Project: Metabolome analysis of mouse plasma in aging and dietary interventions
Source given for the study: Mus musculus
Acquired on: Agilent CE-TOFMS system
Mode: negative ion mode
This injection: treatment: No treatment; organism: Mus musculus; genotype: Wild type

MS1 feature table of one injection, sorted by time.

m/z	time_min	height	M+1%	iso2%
60.121	23.67	8.9e3	-	-
61.181	23.67	2.3e3	-	-
144.991	23.67	2.2e3	-	-
92.224	23.68	4.1e3	-	-
89.023	23.69	1.4e3	-	-
120.939	23.71	2.4e3	-	-
150.043	23.71	1.5e3	-	-
150.048	23.72	1.4e3	-	-
144.995	23.78	2.1e3	-	-
118.926	23.78	1.7e3	-	-
58.678	23.80	3.9e3	-	-
58.937	23.83	4.5e3	-	-
58.498	23.83	2.4e3	-	-
121.329	23.83	1.9e3	-	-
61.094	23.84	3.1e3	-	-
120.313	23.86	4.7e3	-	-
194.984	23.86	2.7e3	-	-
60.166	23.87	6.7e3	-	-
58.900	23.87	4.1e3	-	-
120.849	23.87	2.7e3	-	-
144.995	23.87	1.9e3	-	-
123.989	23.88	1.8e3	-	-
92.147	23.89	1.0e4	-	-
92.665	23.89	1.5e3	-	-
144.991	23.90	2.6e3	-	-
118.895	23.91	1.6e3	-	-
64.991	23.91	1.4e3	-	-
61.326	23.92	2.0e3	-	-
60.799	23.93	2.8e3	-	-
61.710	23.93	1.6e3	-	-
118.179	23.94	2.1e3	-	-
91.036	23.94	1.7e3	-	-
61.582	23.94	1.6e3	-	-
106.025	23.94	1.5e3	-	-
62.094	23.94	1.4e3	-	-
60.116	23.96	8.7e3	-	-
60.777	23.96	2.9e3	-	-
122.036	23.96	2.8e3	-	-
65.998	24.00	1.6e3	-	-
58.638	24.01	3.8e3	-	-
121.278	24.01	2.2e3	-	-
124.035	24.01	1.8e3	-	-
92.559	24.01	1.7e3	-	-
58.972	24.02	4.2e3	-	-
123.993	24.03	1.7e3	-	-
72.997	24.03	1.3e3	-	-
121.894	24.03	1.3e3	-	-
120.173	24.04	6.7e3	-	-
60.681	24.04	3.2e3	-	-
58.516	24.04	2.6e3	-	-
121.547	24.06	1.6e3	-	-
144.995	24.07	2.1e3	-	-
92.481	24.08	2.1e3	-	-
118.160	24.09	1.8e3	-	-
118.926	24.09	1.8e3	-	-
92.548	24.10	1.7e3	-	-
194.988	24.11	2.6e3	-	-
118.413	24.11	1.9e3	-	-
61.806	24.11	1.4e3	-	-
92.133	24.12	1.0e4	-	-
60.129	24.12	9.1e3	-	-
92.672	24.12	1.4e3	-	-
120.958	24.13	2.5e3	-	-
60.355	24.15	4.8e3	-	-
58.704	24.15	4.2e3	-	-
119.988	24.16	6.1e3	-	-
144.995	24.17	2.2e3	-	-
106.025	24.17	1.8e3	-	-
118.933	24.17	1.7e3	-	-
118.869	24.17	1.5e3	-	-
58.971	24.18	4.2e3	-	-
120.997	24.18	2.4e3	-	-
92.162	24.19	5.3e3	-	-
120.612	24.19	3.4e3	-	-
58.941	24.20	4.4e3	-	-
118.003	24.20	1.9e3	-	-
61.609	24.20	1.6e3	-	-
120.242	24.22	5.5e3	-	-
60.292	24.23	5.4e3	-	-
58.892	24.23	3.8e3	-	-
121.393	24.23	1.9e3	-	-
94.991	24.26	1.8e3	-	-
123.993	24.26	1.7e3	-	-
60.663	24.27	3.3e3	-	-
96.973	24.27	1.7e3	-	-
118.476	24.28	1.7e3	-	-
92.313	24.29	3.3e3	-	-
118.179	24.29	2.0e3	-	-
118.223	24.30	2.0e3	-	-
682.030	24.30	1.4e3	-	-
120.421	24.31	4.3e3	-	-
60.550	24.32	3.8e3	-	-
118.274	24.32	2.0e3	-	-
58.753	24.33	4.0e3	-	-
121.291	24.33	2.3e3	-	-
121.547	24.33	1.6e3	-	-
106.025	24.36	1.7e3	-	-
92.291	24.37	3.2e3	-	-
62.032	24.37	2.5e3	-	-
119.975	24.38	6.2e3	-	-
58.909	24.38	4.0e3	-	-
194.984	24.38	2.9e3	-	-
77.999	24.39	3.6e3	-	-
61.308	24.40	2.1e3	-	-
61.847	24.41	1.3e3	-	-
120.689	24.42	3.1e3	-	-
60.129	24.43	8.6e3	-	-
60.166	24.43	6.8e3	-	-
118.539	24.43	1.8e3	-	-
120.395	24.46	4.6e3	-	-
682.020	24.46	1.6e3	-	-
92.269	24.49	3.5e3	-	-
120.907	24.49	2.4e3	-	-
120.971	24.49	2.3e3	-	-
61.792	24.49	1.4e3	-	-
60.184	24.50	6.7e3	-	-
144.991	24.50	2.5e3	-	-
123.993	24.50	1.7e3	-	-
61.121	24.51	2.6e3	-	-
119.988	24.52	6.2e3	-	-
118.882	24.52	1.5e3	-	-
144.995	24.53	2.1e3	-	-
60.958	24.55	2.5e3	-	-
61.632	24.55	1.6e3	-	-
60.668	24.58	3.6e3	-	-
106.021	24.58	1.7e3	-	-
60.225	24.59	6.4e3	-	-
60.252	24.59	5.9e3	-	-
61.573	24.59	1.7e3	-	-
121.631	24.59	1.6e3	-	-
61.090	24.60	3.2e3	-	-
61.372	24.60	1.9e3	-	-
124.040	24.60	1.5e3	-	-
121.676	24.60	1.5e3	-	-
118.010	24.62	1.7e3	-	-
61.281	24.63	2.2e3	-	-
118.971	24.63	1.8e3	-	-
682.030	24.63	1.5e3	-	-
60.202	24.65	6.3e3	-	-
92.660	24.65	1.4e3	-	-
59.814	24.66	9.6e3	-	-
61.117	24.66	2.7e3	-	-
60.872	24.67	2.7e3	-	-
120.997	24.68	2.3e3	-	-
344.977	24.68	1.4e3	-	-
58.874	24.69	4.1e3	-	-
66.001	24.70	1.4e3	-	-
72.994	24.70	1.4e3	-	-
121.304	24.71	2.0e3	-	-
60.963	24.72	2.3e3	-	-
121.201	24.72	2.2e3	-	-
89.028	24.72	1.4e3	-	-
58.901	24.75	4.0e3	-	-
60.695	24.75	3.1e3	-	-
118.933	24.75	1.7e3	-	-
92.269	24.77	3.6e3	-	-
121.355	24.77	1.9e3	-	-
122.041	24.78	2.3e3	-	-
77.022	24.78	1.5e3	-	-
91.037	24.78	1.3e3	-	-
60.600	24.79	3.5e3	-	-
144.990	24.79	2.3e3	-	-
118.072	24.79	1.8e3	-	-
59.949	24.80	7.5e3	-	-
58.802	24.80	4.2e3	-	-
58.722	24.80	4.1e3	-	-
121.419	24.80	1.9e3	-	-
134.043	24.81	2.9e3	-	-
121.393	24.81	1.9e3	-	-
61.646	24.81	1.6e3	-	-
123.985	24.81	1.5e3	-	-
194.988	24.82	2.6e3	-	-
144.995	24.82	2.2e3	-	-
118.432	24.82	1.9e3	-	-
60.184	24.84	6.5e3	-	-
60.202	24.84	6.4e3	-	-
60.243	24.85	6.1e3	-	-
60.473	24.85	4.0e3	-	-
121.227	24.85	2.1e3	-	-
180.080	24.85	1.9e3	-	-
120.216	24.86	6.0e3	-	-
92.481	24.87	2.1e3	-	-
121.303	24.87	1.9e3	-	-
61.755	24.87	1.4e3	-	-
150.043	24.87	1.4e3	-	-
60.148	24.88	7.5e3	-	-
92.336	24.88	3.3e3	-	-
62.027	24.88	2.3e3	-	-
118.286	24.88	1.9e3	-	-
118.565	24.88	1.6e3	-	-
106.021	24.89	1.8e3	-	-
118.742	24.89	1.6e3	-	-
60.166	24.90	6.8e3	-	-
58.758	24.90	4.1e3	-	-
61.705	24.90	1.5e3	-	-
58.909	24.91	4.1e3	-	-
121.765	24.91	1.5e3	-	-
121.137	24.92	2.8e3	-	-
118.248	24.92	2.0e3	-	-
61.952	24.92	1.4e3	-	-
60.355	24.94	5.0e3	-	-
118.476	24.94	1.9e3	-	-
61.678	24.94	1.7e3	-	-
118.806	24.95	1.6e3	-	-
92.218	24.96	4.4e3	-	-
61.650	24.96	1.6e3	-	-
118.502	24.97	1.9e3	-	-
682.025	24.97	1.5e3	-	-
58.972	24.98	4.3e3	-	-
61.929	24.98	1.4e3	-	-
58.856	24.99	4.1e3	-	-
58.887	24.99	4.1e3	-	-
60.699	24.99	3.2e3	-	-
92.514	24.99	2.0e3	-	-
118.103	25.00	1.8e3	-	-
92.682	25.00	1.4e3	-	-
60.342	25.01	5.1e3	-	-
61.254	25.01	2.0e3	-	-
65.998	25.01	1.4e3	-	-
150.048	25.01	1.3e3	-	-
60.595	25.02	3.4e3	-	-
144.991	25.02	2.4e3	-	-
180.080	25.02	2.1e3	-	-
58.784	25.05	4.2e3	-	-
120.753	25.05	2.7e3	-	-
61.563	25.05	1.7e3	-	-
118.838	25.05	1.6e3	-	-
120.645	25.06	3.1e3	-	-
61.116	25.06	2.9e3	-	-
60.112	25.07	8.6e3	-	-
60.863	25.07	2.7e3	-	-
61.883	25.07	1.5e3	-	-
120.919	25.09	2.4e3	-	-
91.037	25.09	2.4e3	-	-
120.894	25.10	2.5e3	-	-
118.122	25.10	1.8e3	-	-
361.074	25.10	1.4e3	-	-
118.191	25.11	1.9e3	-	-
59.909	25.12	7.9e3	-	-
120.173	25.12	7.0e3	-	-
58.820	25.12	4.2e3	-	-
124.035	25.12	1.7e3	-	-
118.971	25.12	1.7e3	-	-
89.024	25.12	1.4e3	-	-
92.358	25.14	2.9e3	-	-
194.988	25.14	2.6e3	-	-
144.995	25.14	2.1e3	-	-
77.023	25.14	1.9e3	-	-
121.470	25.15	1.7e3	-	-
61.600	25.16	1.6e3	-	-
92.665	25.16	1.4e3	-	-
120.510	25.19	3.6e3	-	-
106.021	25.19	1.9e3	-	-
118.927	25.19	1.8e3	-	-
123.990	25.19	1.4e3	-	-
60.437	25.20	4.6e3	-	-
60.917	25.20	2.5e3	-	-
61.691	25.20	1.5e3	-	-
92.191	25.21	4.9e3	-	-
58.793	25.21	4.1e3	-	-
120.613	25.21	3.3e3	-	-
60.754	25.21	3.0e3	-	-
60.826	25.21	2.7e3	-	-
118.964	25.21	1.7e3	-	-
121.419	25.21	1.7e3	-	-
120.964	25.23	2.4e3	-	-
118.337	25.23	2.0e3	-	-
118.768	25.23	1.6e3	-	-
58.599	25.24	3.4e3	-	-
121.227	25.25	2.2e3	-	-
121.778	25.25	1.5e3	-	-
60.500	25.26	4.0e3	-	-
144.991	25.26	2.4e3	-	-
61.618	25.26	1.6e3	-	-
121.951	25.26	1.3e3	-	-
60.206	25.27	6.5e3	-	-
60.166	25.28	6.9e3	-	-
60.944	25.28	2.6e3	-	-
118.299	25.28	2.0e3	-	-
121.342	25.28	2.0e3	-	-
61.509	25.28	1.8e3	-	-
60.410	25.30	4.4e3	-	-
58.562	25.30	3.2e3	-	-
118.495	25.30	1.7e3	-	-
60.627	25.31	3.4e3	-	-
118.267	25.31	2.0e3	-	-
120.236	25.33	5.6e3	-	-
58.776	25.33	4.3e3	-	-
61.190	25.33	2.3e3	-	-
92.291	25.34	3.6e3	-	-
118.888	25.34	1.6e3	-	-
120.172	25.36	7.2e3	-	-
118.539	25.37	1.9e3	-	-
92.335	25.38	3.0e3	-	-
91.036	25.39	1.7e3	-	-
118.678	25.39	1.7e3	-	-
682.019	25.39	1.5e3	-	-
60.319	25.40	5.2e3	-	-
58.615	25.41	3.9e3	-	-
122.042	25.41	2.6e3	-	-
121.842	25.41	1.4e3	-	-
60.184	25.43	6.7e3	-	-
61.810	25.43	1.4e3	-	-
120.497	25.44	3.9e3	-	-
144.995	25.44	2.0e3	-	-
61.354	25.44	1.9e3	-	-
121.496	25.44	1.8e3	-	-
106.021	25.44	1.6e3	-	-
60.790	25.47	2.7e3	-	-
92.671	25.47	1.4e3	-	-
60.233	25.48	6.0e3	-	-
58.651	25.48	3.8e3	-	-
120.728	25.48	2.9e3	-	-
121.444	25.49	1.8e3	-	-
61.536	25.49	1.8e3	-	-
61.563	25.49	1.8e3	-	-
118.907	25.49	1.5e3	-	-
92.291	25.53	3.4e3	-	-
61.618	25.53	1.5e3	-	-
118.818	25.54	1.5e3	-	-
118.464	25.55	1.9e3	-	-
60.428	25.56	4.4e3	-	-
144.995	25.56	2.1e3	-	-
77.023	25.56	1.7e3	-	-
61.491	25.56	1.7e3	-	-
118.602	25.56	1.6e3	-	-
118.426	25.57	2.0e3	-	-
61.513	25.57	1.7e3	-	-
118.135	25.58	1.9e3	-	-
124.039	25.58	1.5e3	-	-
65.998	25.59	1.5e3	-	-
92.133	25.60	1.0e4	10	-
60.374	25.61	4.7e3	-	-
59.895	25.63	8.2e3	-	-
121.714	25.63	1.4e3	-	-
60.166	25.65	7.1e3	-	-
58.941	25.65	4.6e3	-	-
61.090	25.65	3.0e3	-	-
121.451	25.65	1.8e3	-	-
118.938	25.65	1.7e3	-	-
682.027	25.65	1.6e3	-	-
120.383	25.66	4.5e3	-	-
118.495	25.66	1.9e3	-	-
121.881	25.66	1.4e3	-	-
120.421	25.67	4.3e3	-	-
92.313	25.67	3.1e3	-	-
120.792	25.67	2.7e3	-	-
61.163	25.67	2.4e3	-	-
58.713	25.68	4.1e3	-	-
58.642	25.70	3.9e3	-	-
121.143	25.70	2.5e3	-	-
61.244	25.70	2.3e3	-	-
121.175	25.73	2.3e3	-	-
60.826	25.74	2.9e3	-	-
194.984	25.74	2.6e3	-	-
60.731	25.76	3.2e3	-	-
118.609	25.76	1.8e3	-	-
194.989	25.77	2.5e3	-	-
60.441	25.79	4.3e3	-	-
118.908	25.79	1.7e3	-	-
61.810	25.79	1.5e3	-	-
60.509	25.82	3.9e3	-	-
120.625	25.82	3.5e3	-	-
61.281	25.82	2.1e3	-	-
118.653	25.82	1.7e3	-	-
92.162	25.83	5.5e3	-	-
121.752	25.83	1.4e3	-	-
59.891	25.84	8.1e3	-	-
94.991	25.84	1.8e3	-	-
682.030	25.84	1.5e3	-	-
59.941	25.85	7.5e3	-	-
58.615	25.85	3.9e3	-	-
106.021	25.85	1.7e3	-	-
61.326	25.86	2.0e3	-	-
118.704	25.86	1.7e3	-	-
73.030	25.86	1.5e3	-	-
118.691	25.87	1.6e3	-	-
121.778	25.88	1.4e3	-	-
92.682	25.89	1.4e3	-	-
62.028	25.90	2.4e3	-	-
123.989	25.90	1.8e3	-	-
61.436	25.92	1.8e3	-	-
123.993	25.92	1.8e3	-	-
120.830	25.94	2.6e3	-	-
121.194	25.97	2.3e3	-	-
58.762	25.98	4.2e3	-	-
58.847	25.98	4.2e3	-	-
118.084	25.98	1.9e3	-	-
118.628	25.98	1.8e3	-	-
60.319	25.99	5.0e3	-	-
120.568	25.99	3.5e3	-	-
60.121	26.00	8.8e3	-	-
77.025	26.00	1.4e3	-	-
58.678	26.02	3.9e3	-	-
118.242	26.02	1.9e3	-	-
121.624	26.02	1.5e3	-	-
60.414	26.03	4.5e3	-	-
60.392	26.04	4.6e3	-	-
121.496	26.04	1.7e3	-	-
61.838	26.04	1.4e3	-	-
